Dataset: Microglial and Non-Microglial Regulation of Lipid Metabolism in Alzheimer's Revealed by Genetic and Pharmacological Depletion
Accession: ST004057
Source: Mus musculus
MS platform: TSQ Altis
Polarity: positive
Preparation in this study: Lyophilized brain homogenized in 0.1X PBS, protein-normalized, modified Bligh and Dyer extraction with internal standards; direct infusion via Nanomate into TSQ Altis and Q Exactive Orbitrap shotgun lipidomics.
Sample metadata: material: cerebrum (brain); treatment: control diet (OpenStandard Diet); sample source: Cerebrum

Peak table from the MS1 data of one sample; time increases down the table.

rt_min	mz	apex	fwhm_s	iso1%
5.57	926.7	2.7e5	24	-
5.58	951.9	2.6e5	12	-
5.58	982.0	2.6e5	11	-
5.58	855.9	2.5e5	8	-
5.58	961.1	2.3e5	13	-
5.60	628.0	2.6e5	5	-
5.60	890.3	2.5e5	26	-
5.61	908.9	2.7e5	28	-
5.61	656.9	2.6e5	11	-
5.62	978.5	2.6e5	4	-
5.65	911.1	2.6e5	38	-
5.65	970.2	2.5e5	13	-
5.65	725.9	2.3e5	5	-
5.65	975.9	2.2e5	6	-
5.68	874.1	2.5e5	8	-
5.69	957.5	2.7e5	30	-
5.69	966.6	2.6e5	7	-
5.69	922.3	2.5e5	22	-
5.70	984.1	2.6e5	20	-
5.70	957.1	2.6e5	8	-
5.70	905.2	2.4e5	12	-
5.70	973.2	2.2e5	4	-
5.72	999.5	2.5e5	11	-
5.73	867.2	2.6e5	14	-
5.73	935.8	2.5e5	20	-
5.76	876.9	2.7e5	11	-
5.76	958.1	2.7e5	13	-
5.78	967.4	2.4e5	14	-
5.78	953.3	2.3e5	25	-
5.80	914.2	2.5e5	6	-
5.81	895.1	1.8e5	6	-
5.84	947.4	2.7e5	22	-
5.84	919.0	2.6e5	6	-
5.84	952.8	2.5e5	16	-
5.84	980.2	2.4e5	12	-
5.84	973.2	2.3e5	10	-
5.85	960.1	2.6e5	24	-
5.85	952.4	2.5e5	29	-
5.85	987.0	2.4e5	3	-
5.86	966.9	2.6e5	11	-
